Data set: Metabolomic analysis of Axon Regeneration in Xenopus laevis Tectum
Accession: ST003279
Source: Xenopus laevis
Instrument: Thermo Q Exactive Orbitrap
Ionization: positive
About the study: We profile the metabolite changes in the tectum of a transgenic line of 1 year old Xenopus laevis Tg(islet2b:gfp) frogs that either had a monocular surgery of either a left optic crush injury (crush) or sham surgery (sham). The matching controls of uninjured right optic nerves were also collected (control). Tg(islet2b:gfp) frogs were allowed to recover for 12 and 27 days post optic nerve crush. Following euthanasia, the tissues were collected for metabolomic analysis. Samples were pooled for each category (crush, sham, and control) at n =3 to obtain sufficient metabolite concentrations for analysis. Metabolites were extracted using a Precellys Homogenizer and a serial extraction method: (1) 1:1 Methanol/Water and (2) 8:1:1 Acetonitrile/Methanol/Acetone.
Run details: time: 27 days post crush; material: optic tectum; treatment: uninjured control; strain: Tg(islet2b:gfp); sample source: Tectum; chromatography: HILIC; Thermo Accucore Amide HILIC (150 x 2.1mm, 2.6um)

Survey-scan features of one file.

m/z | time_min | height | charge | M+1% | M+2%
87.7084 | 0.34 | 3.2e5 | - | - | -
316.2753 | 0.34 | 3.1e5 | - | - | -
99.0918 | 0.34 | 3.1e5 | - | - | -
342.1004 | 0.34 | 3.1e5 | - | - | -
212.2001 | 0.34 | 3.1e5 | - | - | -
103.1312 | 0.34 | 3.1e5 | - | - | -
250.2004 | 0.34 | 3.1e5 | - | - | -
561.4166 | 0.34 | 3.1e5 | - | - | -
286.2729 | 0.34 | 3.0e5 | - | - | -
407.1664 | 0.34 | 3.0e5 | - | - | -
319.1141 | 0.34 | 3.0e5 | - | - | -
230.2470 | 0.34 | 3.0e5 | - | - | -
830.4980 | 0.34 | 3.0e5 | - | - | -
362.3039 | 0.34 | 2.9e5 | - | - | -
176.1388 | 0.34 | 2.9e5 | - | - | -
271.1507 | 0.34 | 2.9e5 | - | - | -
595.3781 | 0.34 | 2.9e5 | - | - | -
512.4140 | 0.34 | 2.8e5 | - | - | -
329.1922 | 0.34 | 2.8e5 | - | - | -
242.2105 | 0.34 | 2.7e5 | - | - | -
160.1327 | 0.34 | 2.7e5 | - | - | -
110.0713 | 0.34 | 2.7e5 | - | - | -
574.3926 | 0.34 | 2.7e5 | - | - | -
190.1068 | 0.34 | 2.7e5 | - | - | -
556.4395 | 0.34 | 2.5e5 | - | - | -
163.0004 | 0.34 | 2.5e5 | - | - | -
183.1486 | 0.34 | 2.5e5 | - | - | -
259.1143 | 0.34 | 2.5e5 | - | - | -
638.4004 | 0.34 | 2.5e5 | - | - | -
214.1794 | 0.34 | 2.4e5 | - | - | -
354.2834 | 0.34 | 2.4e5 | - | - | -
511.0834 | 0.34 | 2.4e5 | - | - | -
168.1126 | 0.34 | 2.3e5 | - | - | -
340.3561 | 0.34 | 2.3e5 | - | - | -
604.4392 | 0.34 | 2.3e5 | - | - | -
174.1483 | 0.34 | 2.3e5 | - | - | -
129.1020 | 0.34 | 2.3e5 | - | - | -
272.2574 | 0.34 | 2.3e5 | - | - | -
286.3094 | 0.34 | 2.2e5 | - | - | -
648.4657 | 0.34 | 2.2e5 | - | - | -
216.1952 | 0.34 | 2.2e5 | - | - | -
347.1293 | 0.34 | 2.2e5 | - | - | -
386.2366 | 0.34 | 2.2e5 | - | - | -
614.4813 | 0.34 | 2.2e5 | - | - | -
87.7122 | 0.34 | 2.1e5 | - | - | -
210.1329 | 0.34 | 2.1e5 | - | - | -
380.3355 | 0.34 | 2.1e5 | - | - | -
150.1272 | 0.34 | 2.1e5 | - | - | -
438.3770 | 0.34 | 2.0e5 | - | - | -
274.2518 | 0.34 | 2.0e5 | - | - | -
105.1118 | 0.38 | 3.1e5 | - | - | -
102.1278 | 0.40 | 6.3e5 | - | - | -
445.3334 | 0.41 | 2.1e5 | - | - | -
102.0914 | 0.54 | 1.8e6 | - | - | -
83.0607 | 0.54 | 1.8e6 | 1 | 4 | -
79.9901 | 0.54 | 1.2e6 | - | - | -
88.1123 | 0.54 | 8.7e5 | - | - | -
125.1071 | 0.54 | 5.6e5 | - | - | -
105.1104 | 0.54 | 5.5e5 | - | - | -
102.1278 | 0.54 | 5.4e5 | - | - | -
75.1002 | 0.54 | 3.8e5 | - | - | -
69.0452 | 0.54 | 3.8e5 | - | - | -
87.0920 | 0.54 | 3.3e5 | - | - | -
81.0451 | 0.54 | 2.1e5 | - | - | -
95.0605 | 0.54 | 2.1e5 | - | - | -
121.0161 | 0.54 | 1.9e5 | - | - | -
97.0762 | 0.54 | 1.5e5 | - | - | -
111.0917 | 0.69 | 1.3e6 | - | - | -
196.2055 | 0.69 | 9.4e5 | 1 | 15 | -
182.1899 | 0.69 | 6.8e5 | - | - | -
126.1276 | 0.69 | 6.6e5 | - | - | -
233.0779 | 0.69 | 6.4e5 | - | - | -
215.1248 | 0.69 | 6.4e5 | - | - | -
240.1798 | 0.69 | 6.4e5 | - | - | -
208.1174 | 0.69 | 6.1e5 | - | - | -
146.9799 | 0.69 | 5.0e5 | - | - | -
203.1749 | 0.69 | 4.9e5 | - | - | -
195.1222 | 0.69 | 4.5e5 | - | - | -
516.3879 | 0.69 | 4.1e5 | 1 | 21 | -
119.1178 | 0.69 | 3.8e5 | - | - | -
296.2423 | 0.69 | 3.2e5 | - | - | -
90.9770 | 0.69 | 3.2e5 | - | - | -
173.0781 | 0.69 | 2.8e5 | - | - | -
129.1384 | 0.69 | 2.5e5 | - | - | -
428.3358 | 0.69 | 2.5e5 | - | - | -
250.2006 | 0.69 | 2.3e5 | - | - | -
155.1538 | 0.69 | 2.2e5 | - | - | -
172.9793 | 0.69 | 2.1e5 | - | - | -
97.0399 | 0.69 | 1.7e5 | - | - | -
280.1899 | 0.69 | 1.7e5 | - | - | -
283.1743 | 0.69 | 1.5e5 | - | - | -
654.3956 | 0.73 | 1.9e6 | 1 | 37 | 24
522.3176 | 0.73 | 1.8e6 | 1 | 33 | 35
432.2789 | 0.73 | 1.8e6 | 1 | 17 | -
118.0862 | 0.73 | 1.7e6 | - | - | -
620.4348 | 0.73 | 1.7e6 | 1 | 39 | 6
312.2886 | 0.73 | 1.7e6 | 1 | 12 | -
81.0452 | 0.73 | 1.7e6 | - | - | -
326.3770 | 0.73 | 1.7e6 | 1 | 18 | -
349.1821 | 0.73 | 1.6e6 | 1 | 10 | -
365.1561 | 0.73 | 1.6e6 | 1 | 18 | -
587.2728 | 0.73 | 1.5e6 | 1 | 38 | 29
318.2782 | 0.73 | 1.5e6 | 1 | 16 | -
553.3120 | 0.73 | 1.5e6 | 1 | 27 | -
337.1452 | 0.73 | 1.5e6 | 1 | 24 | -
314.3042 | 0.73 | 1.5e6 | 1 | 20 | -
675.3251 | 0.73 | 1.5e6 | 1 | 23 | 30
493.3119 | 0.73 | 1.4e6 | 1 | 24 | -
543.2468 | 0.73 | 1.4e6 | - | - | -
444.3304 | 0.73 | 1.4e6 | 1 | 24 | -
631.2990 | 0.73 | 1.3e6 | 1 | 31 | 43
144.9818 | 0.73 | 1.3e6 | - | - | -
321.1299 | 0.73 | 1.3e6 | 1 | 19 | -
509.2860 | 0.73 | 1.3e6 | 1 | 26 | -
87.1001 | 0.73 | 1.3e6 | - | - | -
284.3374 | 0.73 | 1.3e6 | - | - | -
698.4218 | 0.73 | 1.3e6 | 1 | 35 | 27
409.1821 | 0.73 | 1.3e6 | - | - | -
476.3048 | 0.73 | 1.3e6 | - | - | -
664.4608 | 0.73 | 1.2e6 | 1 | 37 | -
348.3249 | 0.73 | 1.2e6 | 1 | 26 | -
270.2783 | 0.73 | 1.2e6 | - | - | -
130.1588 | 0.73 | 1.2e6 | - | - | -
284.2059 | 0.73 | 1.1e6 | 1 | 13 | -
132.1016 | 0.73 | 1.1e6 | - | - | -
277.1040 | 0.73 | 1.1e6 | - | - | -
118.1226 | 0.73 | 1.1e6 | - | - | -
393.2080 | 0.73 | 1.1e6 | 1 | 20 | -
641.3642 | 0.73 | 1.1e6 | - | - | -
368.4239 | 0.73 | 1.1e6 | 1 | 33 | -
478.2915 | 0.73 | 1.1e6 | 1 | 21 | 33
280.2990 | 0.73 | 1.1e6 | - | - | -
81.9882 | 0.73 | 9.9e5 | - | - | -
123.0790 | 0.73 | 9.9e5 | - | - | -
421.3158 | 0.73 | 9.8e5 | 1 | 15 | -
449.2858 | 0.73 | 9.6e5 | 1 | 23 | -
277.1132 | 0.73 | 9.5e5 | 1 | 15 | -
330.3143 | 0.73 | 9.5e5 | - | - | -
116.1070 | 0.73 | 9.5e5 | - | - | -
284.3389 | 0.73 | 9.1e5 | - | - | -
537.3379 | 0.73 | 9.1e5 | 1 | 28 | -
685.3903 | 0.73 | 8.9e5 | 1 | 38 | -
453.2081 | 0.73 | 8.9e5 | - | - | -
338.2596 | 0.73 | 8.8e5 | - | - | -
328.2319 | 0.73 | 8.6e5 | - | - | -
100.1123 | 0.73 | 8.6e5 | - | - | -
527.2729 | 0.73 | 8.4e5 | 1 | 41 | 40
313.1974 | 0.73 | 8.3e5 | - | - | -
158.1536 | 0.73 | 8.2e5 | - | - | -
366.2909 | 0.73 | 8.0e5 | 1 | 18 | 24
571.2990 | 0.73 | 8.0e5 | 1 | 27 | 28
499.2208 | 0.73 | 7.9e5 | - | - | -
719.3511 | 0.73 | 7.7e5 | - | - | -
308.2421 | 0.73 | 7.6e5 | - | - | -
483.2470 | 0.73 | 7.6e5 | 1 | 36 | 28
102.0551 | 0.73 | 7.5e5 | - | - | -
472.3617 | 0.73 | 7.3e5 | 1 | 34 | -
242.2835 | 0.73 | 7.3e5 | - | - | -
374.3404 | 0.73 | 7.1e5 | - | - | -
708.4872 | 0.73 | 7.1e5 | 1 | 34 | -
141.1383 | 0.73 | 7.1e5 | - | - | -
270.3145 | 0.73 | 7.1e5 | - | - | -
729.4162 | 0.73 | 7.0e5 | - | - | -
497.2342 | 0.73 | 7.0e5 | - | - | -
520.3312 | 0.73 | 6.9e5 | 1 | 24 | -
742.4478 | 0.73 | 6.9e5 | 1 | 50 | 33
254.2834 | 0.73 | 6.9e5 | - | - | -
331.2079 | 0.73 | 6.8e5 | - | - | -
212.1486 | 0.73 | 6.4e5 | - | - | -
313.3202 | 0.73 | 6.3e5 | - | - | -
465.2598 | 0.73 | 6.3e5 | - | - | -
97.0763 | 0.73 | 6.3e5 | - | - | -
91.0544 | 0.73 | 6.2e5 | - | - | -
214.2159 | 0.73 | 6.1e5 | - | - | -
114.1277 | 0.73 | 6.1e5 | - | - | -
121.9743 | 0.73 | 6.1e5 | - | - | -
115.1229 | 0.73 | 6.0e5 | - | - | -
202.1795 | 0.73 | 6.0e5 | - | - | -
272.2939 | 0.73 | 6.0e5 | - | - | -
302.2833 | 0.73 | 5.9e5 | - | - | -
172.1691 | 0.73 | 5.8e5 | - | - | -
763.3772 | 0.73 | 5.6e5 | - | - | -
228.2316 | 0.73 | 5.4e5 | - | - | -
437.2342 | 0.73 | 5.4e5 | 1 | 26 | -
155.1441 | 0.73 | 5.3e5 | - | - | -
132.0029 | 0.73 | 5.3e5 | - | - | -
371.0910 | 0.73 | 5.3e5 | - | - | -
153.1382 | 0.73 | 5.3e5 | - | - | -
186.1848 | 0.73 | 5.3e5 | - | - | -
405.2598 | 0.73 | 5.2e5 | - | - | -
372.2579 | 0.73 | 5.2e5 | - | - | -
251.1845 | 0.73 | 5.2e5 | - | - | -
71.0820 | 0.73 | 5.1e5 | - | - | -
400.3044 | 0.73 | 5.0e5 | - | - | -
615.3251 | 0.73 | 4.9e5 | 1 | 54 | -
581.3639 | 0.73 | 4.9e5 | 1 | 40 | -
258.2783 | 0.73 | 4.8e5 | - | - | -
200.2004 | 0.73 | 4.7e5 | - | - | -
439.2207 | 0.73 | 4.7e5 | - | - | -
255.1559 | 0.73 | 4.4e5 | - | - | -
101.1075 | 0.73 | 4.4e5 | - | - | -
239.1481 | 0.73 | 4.3e5 | - | - | -
394.3513 | 0.73 | 4.2e5 | - | - | -
506.3228 | 0.73 | 4.2e5 | 1 | 24 | 46
316.3201 | 0.73 | 4.2e5 | - | - | -
434.2654 | 0.73 | 4.1e5 | - | - | -
545.2441 | 0.73 | 4.0e5 | - | - | -
312.3614 | 0.73 | 3.9e5 | - | - | -
541.2603 | 0.73 | 3.9e5 | - | - | -
388.3925 | 0.73 | 3.8e5 | - | - | -
669.4161 | 0.73 | 3.8e5 | - | - | -
752.5130 | 0.73 | 3.8e5 | 1 | 43 | -
425.2857 | 0.73 | 3.7e5 | - | - | -
336.2732 | 0.73 | 3.6e5 | - | - | -
659.3515 | 0.73 | 3.6e5 | - | - | -
328.3198 | 0.73 | 3.6e5 | - | - | -
481.2601 | 0.73 | 3.6e5 | - | - | -
625.3903 | 0.73 | 3.5e5 | - | - | -
108.0808 | 0.73 | 3.5e5 | - | - | -
268.2108 | 0.73 | 3.4e5 | - | - | -
299.3052 | 0.73 | 3.4e5 | - | - | -
387.0858 | 0.73 | 3.3e5 | - | - | -
786.4743 | 0.73 | 3.3e5 | 1 | 46 | -
271.2736 | 0.73 | 3.2e5 | - | - | -
462.2963 | 0.73 | 3.2e5 | - | - | -
564.3570 | 0.73 | 3.2e5 | - | - | -
773.4421 | 0.73 | 3.0e5 | - | - | -
796.5383 | 0.73 | 2.9e5 | - | - | -
240.9663 | 0.73 | 2.9e5 | - | - | -
550.3486 | 0.73 | 2.9e5 | - | - | -
449.3469 | 0.73 | 2.9e5 | - | - | -
721.3477 | 0.73 | 2.8e5 | - | - | -
429.3171 | 0.73 | 2.7e5 | - | - | -
416.2839 | 0.73 | 2.7e5 | - | - | -
340.3561 | 0.73 | 2.7e5 | - | - | -
457.2753 | 0.73 | 2.6e5 | - | - | -
608.3827 | 0.73 | 2.5e5 | - | - | -
391.1922 | 0.73 | 2.5e5 | - | - | -
289.1401 | 0.73 | 2.5e5 | - | - | -
122.0963 | 0.73 | 2.5e5 | - | - | -
560.4137 | 0.73 | 2.5e5 | - | - | -
222.1694 | 0.73 | 2.5e5 | - | - | -
226.9508 | 0.73 | 2.4e5 | - | - | -
276.2679 | 0.73 | 2.4e5 | - | - | -
326.2526 | 0.73 | 2.3e5 | - | - | -
525.2862 | 0.73 | 2.3e5 | - | - | -
495.0888 | 0.73 | 2.3e5 | - | - | -
334.2859 | 0.73 | 2.2e5 | - | - | -
303.1405 | 0.73 | 2.2e5 | - | - | -
713.4422 | 0.73 | 2.1e5 | - | - | -
807.4030 | 0.73 | 2.0e5 | - | - | -
386.2371 | 0.73 | 2.0e5 | - | - | -
91.0536 | 0.73 | 2.0e5 | - | - | -
398.2399 | 0.73 | 2.0e5 | - | - | -
156.0417 | 0.73 | 2.0e5 | - | - | -
212.2003 | 0.73 | 2.0e5 | - | - | -
830.4994 | 0.73 | 2.0e5 | - | - | -
340.2569 | 0.73 | 1.9e5 | - | - | -
148.0964 | 0.73 | 1.8e5 | - | - | -
380.3356 | 0.73 | 1.8e5 | - | - | -
479.0940 | 0.73 | 1.8e5 | - | - | -
140.0678 | 0.73 | 1.8e5 | - | - | -
354.2837 | 0.73 | 1.8e5 | - | - | -
474.2899 | 0.73 | 1.8e5 | - | - | -
352.2521 | 0.73 | 1.7e5 | - | - | -
277.0770 | 0.73 | 1.7e5 | - | - | -
389.2495 | 0.73 | 1.7e5 | - | - | -
604.4394 | 0.73 | 1.7e5 | - | - | -
574.3929 | 0.73 | 1.6e5 | - | - | -
452.3927 | 0.73 | 1.6e5 | - | - | -
594.3749 | 0.73 | 1.6e5 | - | - | -
340.3926 | 0.73 | 1.6e5 | - | - | -
394.2878 | 0.73 | 1.6e5 | - | - | -
496.4185 | 0.73 | 1.6e5 | - | - | -
106.0863 | 0.73 | 1.6e5 | - | - | -
703.3770 | 0.73 | 1.5e5 | - | - | -
399.3067 | 0.73 | 1.5e5 | - | - | -
87.7084 | 0.73 | 1.4e5 | - | - | -
196.1439 | 0.73 | 1.4e5 | - | - | -
299.1201 | 0.74 | 1.7e5 | - | - | -
86.0968 | 0.85 | 1.6e6 | - | - | -
79.9900 | 0.85 | 9.9e5 | - | - | -
449.3468 | 0.85 | 4.7e5 | - | - | -
208.1172 | 0.85 | 2.7e5 | - | - | -
736.5394 | 0.85 | 2.4e5 | 1 | 40 | -
215.1246 | 0.85 | 1.7e5 | - | - | -
240.1796 | 0.85 | 1.6e5 | - | - | -
313.1972 | 0.85 | 1.5e5 | - | - | -
87.0920 | 0.87 | 6.8e5 | - | - | -
437.2045 | 0.87 | 1.5e5 | - | - | -
542.4245 | 0.92 | 1.9e6 | 1 | 29 | -
118.0862 | 0.92 | 1.9e6 | - | - | -
484.3827 | 0.92 | 1.9e6 | 1 | 28 | -
610.3696 | 0.92 | 1.9e6 | 1 | 34 | 31
100.1123 | 0.92 | 1.9e6 | - | - | -
473.3433 | 0.92 | 1.8e6 | 1 | 22 | -
409.1822 | 0.92 | 1.8e6 | - | - | -
414.2140 | 0.92 | 1.8e6 | 1 | 18 | -
556.4401 | 0.92 | 1.7e6 | 1 | 30 | -
553.3121 | 0.92 | 1.7e6 | 1 | 33 | -
314.3043 | 0.92 | 1.7e6 | 1 | 21 | -
654.3959 | 0.92 | 1.7e6 | 1 | 32 | 23
401.2860 | 0.92 | 1.7e6 | 1 | 25 | -
111.0917 | 0.92 | 1.7e6 | - | - | -
445.3121 | 0.92 | 1.6e6 | 1 | 17 | -
476.3049 | 0.92 | 1.6e6 | 1 | 22 | -
522.3176 | 0.92 | 1.6e6 | 1 | 27 | 29
326.3770 | 0.92 | 1.6e6 | 1 | 24 | -
493.3120 | 0.92 | 1.6e6 | 1 | 32 | -
277.1040 | 0.92 | 1.6e6 | - | - | -
614.4818 | 0.92 | 1.5e6 | 1 | 25 | -
371.2756 | 0.92 | 1.5e6 | 1 | 19 | -
270.2784 | 0.92 | 1.5e6 | - | - | -
452.3203 | 0.92 | 1.5e6 | 1 | 23 | -
631.2990 | 0.92 | 1.5e6 | 1 | 38 | 37
547.3589 | 0.92 | 1.5e6 | 1 | 32 | -
352.3045 | 0.92 | 1.4e6 | - | - | -
393.2082 | 0.92 | 1.4e6 | - | - | -
587.2731 | 0.92 | 1.4e6 | 1 | 36 | 45
348.3249 | 0.92 | 1.4e6 | 1 | 20 | 43
69.0453 | 0.92 | 1.4e6 | - | - | -
531.3850 | 0.92 | 1.4e6 | - | - | -
503.3329 | 0.92 | 1.3e6 | 1 | 28 | -
537.3381 | 0.92 | 1.3e6 | 1 | 32 | -
641.3641 | 0.92 | 1.3e6 | 1 | 30 | -
528.4090 | 0.92 | 1.2e6 | 1 | 30 | -
385.2911 | 0.92 | 1.2e6 | 1 | 22 | -
81.9883 | 0.92 | 1.2e6 | - | - | -
141.1382 | 0.92 | 1.2e6 | - | - | -
459.3067 | 0.92 | 1.2e6 | 1 | 32 | -
164.0397 | 0.92 | 1.2e6 | - | - | -
708.5091 | 0.92 | 1.2e6 | 1 | 49 | -
509.2861 | 0.92 | 1.2e6 | 1 | 25 | -
277.1132 | 0.92 | 1.1e6 | - | - | -
586.4506 | 0.92 | 1.1e6 | 1 | 28 | -
449.2859 | 0.92 | 1.1e6 | 1 | 29 | -
664.4609 | 0.92 | 1.1e6 | 1 | 45 | -
116.1070 | 0.92 | 1.1e6 | - | - | -
675.3252 | 0.92 | 1.1e6 | 1 | 39 | 29
527.2729 | 0.92 | 1.1e6 | 1 | 29 | 34
685.3903 | 0.92 | 1.1e6 | 1 | 41 | -
517.3694 | 0.92 | 1.1e6 | - | - | -
245.1100 | 0.92 | 1.1e6 | - | - | -
444.3302 | 0.92 | 1.1e6 | - | - | -
659.5813 | 0.92 | 1.1e6 | 1 | 35 | -
158.1536 | 0.92 | 1.0e6 | - | - | -
519.3277 | 0.92 | 1.0e6 | - | - | -
503.3537 | 0.92 | 1.0e6 | 1 | 29 | -
698.4220 | 0.92 | 1.0e6 | 1 | 44 | 26
437.1919 | 0.92 | 1.0e6 | 1 | 34 | -
242.2834 | 0.92 | 1.0e6 | - | - | -
475.3017 | 0.92 | 1.0e6 | - | - | -
483.2470 | 0.92 | 1.0e6 | 1 | 34 | -
118.1226 | 0.92 | 9.9e5 | - | - | -
434.3110 | 0.92 | 9.8e5 | 1 | 32 | -
431.2756 | 0.92 | 9.7e5 | - | - | -
719.3512 | 0.92 | 9.7e5 | 1 | 33 | 34
205.0750 | 0.92 | 9.7e5 | - | - | -
543.2468 | 0.92 | 9.7e5 | - | - | -
453.2082 | 0.92 | 9.7e5 | - | - | -
457.2756 | 0.92 | 9.6e5 | - | - | -
212.1486 | 0.92 | 9.6e5 | - | - | -
132.0029 | 0.92 | 9.5e5 | - | - | -
146.9800 | 0.92 | 9.5e5 | - | - | -
251.1846 | 0.92 | 9.5e5 | - | - | -
591.3850 | 0.92 | 9.4e5 | - | - | -
520.3311 | 0.92 | 9.4e5 | - | - | -
330.3144 | 0.92 | 9.1e5 | - | - | -
285.3272 | 0.92 | 9.0e5 | - | - | -
533.3436 | 0.92 | 8.9e5 | - | - | -
809.4813 | 0.92 | 8.9e5 | 1 | 51 | -
126.1276 | 0.92 | 8.9e5 | - | - | -
540.3726 | 0.92 | 8.9e5 | 1 | 30 | -
437.2343 | 0.92 | 8.8e5 | - | - | -
581.3643 | 0.92 | 8.7e5 | - | - | -
357.2598 | 0.92 | 8.5e5 | - | - | -
132.1017 | 0.92 | 8.5e5 | - | - | -
489.3173 | 0.92 | 8.4e5 | - | - | -
600.4661 | 0.92 | 8.3e5 | 1 | 35 | -
172.1691 | 0.92 | 8.3e5 | - | - | -
473.2631 | 0.92 | 8.2e5 | 1 | 33 | -
603.3207 | 0.92 | 8.2e5 | 1 | 34 | -
478.2915 | 0.92 | 8.2e5 | 1 | 37 | 38
445.2913 | 0.92 | 8.2e5 | - | - | -
302.2834 | 0.92 | 8.1e5 | - | - | -
461.2859 | 0.92 | 8.1e5 | - | - | -
119.1179 | 0.92 | 8.0e5 | - | - | -
368.4239 | 0.92 | 8.0e5 | - | - | -
366.2910 | 0.92 | 7.9e5 | - | - | -
313.3202 | 0.92 | 7.9e5 | - | - | -
337.1452 | 0.92 | 7.8e5 | - | - | -
497.2343 | 0.92 | 7.8e5 | - | - | -
564.3572 | 0.92 | 7.8e5 | - | - | -
571.2991 | 0.92 | 7.7e5 | - | - | -
305.1672 | 0.92 | 7.7e5 | - | - | -
708.4868 | 0.92 | 7.6e5 | 1 | 37 | -
155.1441 | 0.92 | 7.6e5 | - | - | -
575.4110 | 0.92 | 7.5e5 | - | - | -
742.4477 | 0.92 | 7.5e5 | 1 | 36 | -
415.2809 | 0.92 | 7.5e5 | - | - | -
